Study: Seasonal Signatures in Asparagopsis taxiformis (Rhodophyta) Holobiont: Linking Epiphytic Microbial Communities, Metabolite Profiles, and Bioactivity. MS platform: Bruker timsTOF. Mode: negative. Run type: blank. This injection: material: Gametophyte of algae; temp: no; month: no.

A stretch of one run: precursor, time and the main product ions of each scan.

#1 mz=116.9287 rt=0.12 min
[100.9249, 66]; [116.9302, 100]

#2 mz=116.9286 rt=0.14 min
[116.9292, 100]

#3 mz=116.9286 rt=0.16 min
[100.9265, 100]; [116.9266, 89]

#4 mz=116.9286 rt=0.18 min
[116.9281, 100]

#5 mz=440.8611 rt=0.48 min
[294.9011, 25]; [334.8967, 100]; [400.8718, 32]

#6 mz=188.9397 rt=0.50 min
[126.9044, 100]

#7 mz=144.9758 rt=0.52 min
[144.9641, 100]

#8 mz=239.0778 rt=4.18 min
[152.9683, 10]; [221.0675, 100]; [222.0710, 16]; [223.0485, 10]

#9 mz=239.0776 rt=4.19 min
[152.9696, 15]; [203.0564, 29]; [221.0676, 100]; [222.0683, 31]

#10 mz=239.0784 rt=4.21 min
[152.9692, 8]; [221.0671, 100]; [222.0702, 11]

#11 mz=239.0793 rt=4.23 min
[135.9575, 10]; [152.9687, 9]; [203.0575, 16]; [221.0682, 100]

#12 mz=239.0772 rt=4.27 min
[134.9584, 11]; [152.9669, 13]; [203.0533, 9]; [221.0677, 100]; [222.0685, 14]; [239.0749, 8]

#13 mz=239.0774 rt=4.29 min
[152.9665, 21]; [203.0568, 19]; [221.0676, 100]; [222.0685, 17]

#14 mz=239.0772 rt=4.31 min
[134.9573, 5]; [149.1694, 4]; [203.0584, 12]; [221.0670, 100]; [222.0661, 15]; [223.0475, 5]

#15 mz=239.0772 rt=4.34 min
[152.9684, 10]; [194.1220, 8]; [203.0574, 18]; [205.0371, 8]; [221.0668, 100]; [222.0653, 29]; [239.0780, 10]

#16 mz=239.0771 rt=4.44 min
[134.9576, 7]; [152.9678, 13]; [203.0571, 14]; [205.0375, 6]; [221.0672, 100]; [222.0674, 21]

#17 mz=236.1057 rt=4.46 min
[177.0918, 47]; [192.1173, 100]

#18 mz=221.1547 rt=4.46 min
[100.9746, 100]; [221.1526, 95]

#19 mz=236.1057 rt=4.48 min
[177.0923, 66]; [192.1161, 100]

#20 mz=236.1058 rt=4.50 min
[164.0859, 70]; [177.0908, 87]; [191.1047, 76]; [192.1149, 100]

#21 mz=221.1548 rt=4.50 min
[205.1231, 12]; [221.1547, 100]

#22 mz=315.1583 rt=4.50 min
[220.1451, 100]

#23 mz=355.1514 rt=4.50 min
[116.9284, 36]; [188.9386, 100]; [220.1465, 94]; [221.1460, 47]; [228.9300, 33]; [294.9015, 36]; [298.0813, 46]; [312.9153, 33]

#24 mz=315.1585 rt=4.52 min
[220.1483, 100]

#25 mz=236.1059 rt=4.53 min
[192.1140, 100]; [193.1177, 30]; [193.1243, 37]

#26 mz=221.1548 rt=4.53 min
[156.9429, 34]; [221.1517, 100]

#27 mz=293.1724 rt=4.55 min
[188.9400, 7]; [192.1145, 7]; [220.1473, 59]; [221.1548, 100]; [222.1586, 11]; [236.1061, 57]; [237.1099, 9]

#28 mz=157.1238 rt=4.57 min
[157.0750, 100]

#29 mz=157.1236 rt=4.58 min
[116.9506, 100]

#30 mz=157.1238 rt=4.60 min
[116.9500, 100]

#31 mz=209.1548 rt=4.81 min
[209.1552, 100]

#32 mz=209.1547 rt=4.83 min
[209.1513, 100]

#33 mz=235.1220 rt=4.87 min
[177.0915, 100]; [218.0955, 35]; [235.1227, 81]

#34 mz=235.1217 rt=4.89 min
[109.0653, 10]; [177.0922, 75]; [190.1012, 12]; [203.0750, 11]; [207.1386, 16]; [208.1346, 10]; [217.0878, 15]; [218.0976, 29]; [220.0992, 15]; [235.1231, 100]

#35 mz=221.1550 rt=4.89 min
[116.9489, 13]; [221.1536, 100]

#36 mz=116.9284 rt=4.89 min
[100.9265, 100]; [116.9292, 78]

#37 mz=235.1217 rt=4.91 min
[177.0923, 100]; [178.0984, 14]; [207.1365, 33]; [217.0884, 22]; [220.0984, 32]; [235.1217, 80]

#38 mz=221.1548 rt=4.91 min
[156.9193, 16]; [164.0807, 11]; [221.1550, 100]

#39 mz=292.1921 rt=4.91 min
[177.0906, 10]; [193.1587, 8]; [218.0944, 8]; [219.1003, 5]; [220.1446, 6]; [221.1527, 13]; [226.1817, 5]; [235.1226, 100]; [236.1245, 15]

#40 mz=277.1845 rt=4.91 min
[205.1613, 32]; [277.1817, 100]

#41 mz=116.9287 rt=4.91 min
[100.9259, 64]; [116.9296, 100]

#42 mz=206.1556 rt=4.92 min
[162.9574, 6]; [192.1183, 6]; [206.1551, 100]

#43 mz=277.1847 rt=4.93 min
[277.1835, 100]

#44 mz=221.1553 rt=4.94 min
[221.1527, 100]

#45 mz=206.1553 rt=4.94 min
[206.1557, 100]

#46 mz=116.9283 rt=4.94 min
[100.9250, 35]; [116.9288, 100]

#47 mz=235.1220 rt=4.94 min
[177.0924, 52]; [178.0640, 28]; [207.1380, 32]; [217.0830, 28]; [218.0913, 48]; [220.0957, 56]; [235.1214, 100]

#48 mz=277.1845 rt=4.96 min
[277.1825, 100]

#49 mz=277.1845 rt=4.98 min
[277.1852, 100]

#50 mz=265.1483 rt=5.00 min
[166.9452, 64]; [265.1483, 100]

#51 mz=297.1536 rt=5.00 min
[223.0270, 19]; [297.1537, 100]

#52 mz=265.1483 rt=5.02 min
[265.1477, 100]

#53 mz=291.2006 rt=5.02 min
[188.9378, 27]; [221.1517, 35]; [233.1065, 48]; [235.1197, 86]; [291.1999, 100]

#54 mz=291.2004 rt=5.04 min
[235.1235, 41]; [291.2000, 100]

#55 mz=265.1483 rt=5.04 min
[265.1490, 100]

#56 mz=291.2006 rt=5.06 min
[164.8062, 18]; [235.1254, 33]; [291.2011, 100]

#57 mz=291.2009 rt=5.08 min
[291.2007, 100]

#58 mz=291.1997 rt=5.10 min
[291.2004, 100]

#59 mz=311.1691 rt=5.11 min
[206.9506, 13]; [311.1688, 100]

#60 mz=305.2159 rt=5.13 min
[219.0887, 74]; [305.2138, 100]
